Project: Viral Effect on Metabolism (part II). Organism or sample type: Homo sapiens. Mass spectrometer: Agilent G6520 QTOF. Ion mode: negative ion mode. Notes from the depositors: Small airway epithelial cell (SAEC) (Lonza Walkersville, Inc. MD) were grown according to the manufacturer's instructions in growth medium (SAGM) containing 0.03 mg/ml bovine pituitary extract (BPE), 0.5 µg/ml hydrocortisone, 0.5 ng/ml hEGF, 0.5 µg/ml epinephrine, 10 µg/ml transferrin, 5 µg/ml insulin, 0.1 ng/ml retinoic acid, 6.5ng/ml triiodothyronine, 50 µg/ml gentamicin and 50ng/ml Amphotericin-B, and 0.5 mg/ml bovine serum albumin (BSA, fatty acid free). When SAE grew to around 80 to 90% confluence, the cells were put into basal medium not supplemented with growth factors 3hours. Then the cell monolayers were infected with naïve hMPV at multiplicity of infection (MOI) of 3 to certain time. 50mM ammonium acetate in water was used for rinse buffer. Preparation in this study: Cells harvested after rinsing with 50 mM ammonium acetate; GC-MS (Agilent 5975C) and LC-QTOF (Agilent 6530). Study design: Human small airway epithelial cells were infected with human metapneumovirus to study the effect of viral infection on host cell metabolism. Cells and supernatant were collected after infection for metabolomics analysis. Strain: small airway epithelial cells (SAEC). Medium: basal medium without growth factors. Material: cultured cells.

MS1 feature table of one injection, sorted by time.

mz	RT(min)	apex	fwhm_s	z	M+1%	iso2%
157.133	25.07	1.2e3	6	-	-	-
114.934	25.07	1.1e3	6	-	-	-
364.889	25.12	1.3e3	21	-	-	-
414.873	25.16	2.1e3	87	-	-	-
518.847	25.16	1.9e3	87	-	-	-
435.286	25.16	1.1e3	19	-	-	-
155.061	25.16	1.1e3	7	-	-	-
456.831	25.17	1.6e3	83	-	-	-
325.022	25.17	1.1e3	7	-	-	-
204.913	25.17	1.1e3	16	-	-	-
390.252	25.19	1.8e3	11	-	-	-
345.012	25.19	1.4e3	6	-	-	-
254.908	25.19	1.4e3	10	-	-	-
476.334	25.19	1.4e3	39	-	-	-
354.855	25.19	1.1e3	14	-	-	-
198.955	25.21	1.5e3	32	-	-	-
196.996	25.21	1.3e3	7	-	-	-
311.903	25.21	1.3e3	11	-	-	-
195.033	25.21	1.2e3	15	-	-	-
338.896	25.22	3.1e3	94	-	-	-
176.930	25.22	2.6e3	103	-	-	-
171.139	25.22	1.1e3	45	-	-	-
412.824	25.24	1.6e3	87	-	-	-
167.023	25.24	1.2e3	6	-	-	-
780.027	25.24	1.2e3	230	-	-	-
475.841	25.26	1.5e3	85	-	-	-
270.881	25.27	1.7e3	60	-	-	-
247.057	25.29	3.3e3	12	-	-	-
134.972	25.29	2.1e3	114	-	-	-
288.912	25.29	1.7e3	16	-	-	-
578.815	25.29	1.2e3	26	-	-	-
397.864	25.34	2.4e3	88	-	-	-
274.881	25.36	2.4e3	96	-	-	-
461.289	25.36	1.1e3	49	-	-	-
216.920	25.36	1.1e3	20	-	-	-
196.904	25.37	1.5e3	12	-	-	-
286.047	25.37	1.1e3	18	-	-	-
325.020	25.42	1.2e3	10	-	-	-
257.925	25.44	2.6e3	105	-	-	-
474.841	25.46	4.0e3	85	-	-	-
390.251	25.46	1.7e3	11	-	-	-
434.970	25.46	1.5e3	93	-	-	-
216.917	25.46	1.0e3	13	-	-	-
214.914	25.47	2.4e3	105	-	-	-
275.106	25.47	1.4e3	27	-	-	-
192.903	25.49	2.3e3	105	-	-	-
253.069	25.49	2.1e3	69	-	-	-
605.997	25.49	1.3e3	371	-	-	-
358.879	25.54	2.3e3	94	-	-	-
312.900	25.54	1.3e3	87	-	-	-
380.901	25.54	1.2e3	38	-	-	-
449.292	25.56	1.5e3	13	-	-	-
263.039	25.56	1.4e3	54	-	-	-
77.040	25.57	3.7e3	100	-	-	-
205.054	25.57	1.1e3	61	-	-	-
195.033	25.57	1.1e3	13	-	-	-
414.869	25.59	1.9e3	8	-	-	-
473.278	25.59	1.5e3	47	-	-	-
260.919	25.59	1.5e3	54	-	-	-
132.936	25.61	2.8e3	117	-	-	-
176.978	25.61	1.2e3	43	-	-	-
337.898	25.62	3.9e3	94	-	-	-
248.971	25.64	1.9e3	36	-	-	-
121.130	25.66	1.3e3	54	-	-	-
395.867	25.67	2.1e3	84	-	-	-
98.952	25.67	1.9e3	103	-	-	-
202.054	25.67	1.2e3	58	-	-	-
476.839	25.69	1.4e3	81	-	-	-
255.024	25.72	1.4e3	69	-	-	-
116.998	25.72	1.1e3	13	-	-	-
578.812	25.76	1.1e3	27	-	-	-
430.834	25.79	1.2e3	82	-	-	-
271.079	25.79	1.2e3	64	-	-	-
380.903	25.81	1.4e3	25	-	-	-
270.933	25.81	1.1e3	9	-	-	-
364.888	25.82	1.5e3	62	1	35	57
318.888	25.82	1.3e3	52	-	-	-
155.060	25.82	1.3e3	33	-	-	-
215.038	25.82	1.1e3	9	-	-	-
254.906	25.84	1.7e3	98	-	-	-
294.889	25.87	2.2e3	96	-	-	-
293.890	25.91	2.6e3	97	-	-	-
196.994	25.91	1.5e3	75	-	-	-
198.956	25.91	1.5e3	29	-	-	-
311.902	25.91	1.3e3	61	-	-	-
354.856	25.91	1.1e3	61	-	-	-
356.994	25.94	2.3e3	97	1	26	-
325.022	25.94	1.3e3	51	-	-	-
335.901	25.96	3.9e3	96	-	-	-
204.913	25.96	1.3e3	64	-	-	-
275.104	25.99	1.4e3	40	-	-	-
473.274	25.99	1.3e3	6	-	-	-
473.844	26.01	1.1e3	75	-	-	-
234.923	26.02	3.7e3	99	-	-	-
440.871	26.04	2.3e3	92	-	-	-
263.037	26.07	1.2e3	6	-	-	-
473.283	26.09	1.5e3	5	1	51	-
291.101	26.09	1.0e3	7	-	-	-
249.024	26.11	2.5e3	38	-	-	-
461.292	26.11	1.1e3	21	-	-	-
352.857	26.14	2.6e3	93	1	28	-
270.883	26.14	1.9e3	5	-	-	-
259.921	26.16	2.0e3	104	-	-	-
534.807	26.16	1.8e3	86	1	47	-
263.041	26.16	1.4e3	50	-	-	-
297.028	26.19	1.2e3	101	-	-	-
398.863	26.22	2.2e3	85	-	-	-
271.082	26.22	1.2e3	14	-	-	-
288.910	26.24	2.1e3	47	-	-	-
255.021	26.26	1.3e3	10	-	-	-
216.918	26.27	1.1e3	31	-	-	-
370.867	26.29	2.7e3	91	-	-	-
198.953	26.29	1.3e3	5	-	-	-
114.926	26.32	1.3e3	105	-	-	-
216.921	26.32	1.1e3	23	-	-	-
311.901	26.34	1.2e3	16	-	-	-
380.904	26.36	1.4e3	27	-	-	-
260.919	26.37	1.6e3	44	-	-	-
121.130	26.37	1.3e3	42	-	-	-
176.975	26.39	1.4e3	9	-	-	-
94.981	26.39	1.2e3	100	-	-	-
196.904	26.44	1.7e3	41	-	-	-
116.999	26.44	1.2e3	18	-	-	-
198.952	26.47	1.1e3	25	-	-	-
983.988	26.51	1.1e3	8	-	-	-
233.924	26.52	3.9e3	103	-	-	-
202.053	26.52	1.1e3	30	-	-	-
270.882	26.54	1.5e3	37	-	-	-
263.044	26.54	1.1e3	7	-	-	-
1062.019	26.54	1.0e3	121	-	-	-
781.471	26.56	1.1e3	30	-	-	-
196.905	26.57	1.4e3	7	-	-	-
931.524	26.57	1.2e3	13	-	-	-
345.013	26.59	2.0e3	88	-	-	-
168.964	26.59	1.3e3	110	-	-	-
783.440	26.59	1.2e3	44	1	68	-
137.937	26.61	2.0e3	119	-	-	-
207.200	26.61	1.1e3	93	-	-	-
225.078	26.61	1.0e3	4	-	-	-
196.996	26.62	2.2e3	19	-	-	-
198.957	26.64	1.4e3	12	-	-	-
436.276	26.66	1.1e3	10	-	-	-
247.054	26.67	3.8e3	91	-	-	-
186.975	26.67	3.5e3	111	-	-	-
274.051	26.67	1.2e3	17	-	-	-
345.086	26.69	1.2e3	18	-	-	-
571.238	26.69	1.2e3	19	-	-	-
307.013	26.71	1.3e3	23	-	-	-
389.265	26.71	1.1e3	19	-	-	-
497.278	26.74	1.2e3	8	-	-	-
611.340	26.74	1.1e3	10	-	-	-
271.030	26.76	3.6e3	140	-	-	-
318.262	26.76	3.3e3	38	-	-	-
423.276	26.76	2.2e3	51	-	-	-
310.902	26.76	2.1e3	76	-	-	-
627.357	26.76	1.2e3	30	-	-	-
225.078	26.76	1.1e3	9	-	-	-
232.178	26.77	1.5e3	37	-	-	-
278.155	26.77	1.3e3	45	-	-	-
538.328	26.77	1.3e3	22	-	-	-
478.316	26.77	1.2e3	6	-	-	-
621.358	26.77	1.1e3	16	-	-	-
571.249	26.77	1.1e3	12	-	-	-
448.269	26.79	2.6e3	84	-	-	-
755.457	26.79	2.1e3	89	1	60	-
477.325	26.79	2.0e3	17	-	-	-
406.248	26.79	1.6e3	56	-	-	-
287.222	26.79	1.6e3	44	-	-	-
775.434	26.79	1.5e3	49	1	51	-
757.427	26.79	1.4e3	49	-	-	-
359.204	26.79	1.2e3	12	-	-	-
253.220	26.79	1.2e3	10	-	-	-
438.965	26.79	1.1e3	17	-	-	-
475.301	26.81	2.5e3	90	-	-	-
419.271	26.81	2.0e3	25	-	-	-
301.235	26.81	2.0e3	36	-	-	-
286.048	26.81	1.9e3	99	-	-	-
436.284	26.81	1.8e3	10	-	-	-
635.363	26.81	1.7e3	53	-	-	-
490.308	26.81	1.6e3	8	-	-	-
502.350	26.81	1.3e3	7	-	-	-
488.290	26.81	1.3e3	8	-	-	-
501.267	26.81	1.1e3	13	-	-	-
798.499	26.81	1.1e3	14	-	-	-
304.170	26.82	2.2e3	69	-	-	-
565.323	26.82	2.2e3	50	-	-	-
418.254	26.82	2.0e3	56	-	-	-
254.023	26.82	1.9e3	28	-	-	-
625.394	26.82	1.7e3	46	-	-	-
566.314	26.82	1.6e3	40	-	-	-
600.373	26.82	1.6e3	20	-	-	-
420.267	26.82	1.4e3	15	-	-	-
584.331	26.82	1.4e3	24	-	-	-
446.266	26.82	1.2e3	9	-	-	-
375.188	26.82	1.1e3	27	-	-	-
450.313	26.84	3.4e3	27	-	-	-
499.278	26.84	2.1e3	33	-	-	-
116.999	26.84	1.5e3	85	-	-	-
291.214	26.84	1.4e3	38	-	-	-
389.269	26.84	1.3e3	12	-	-	-
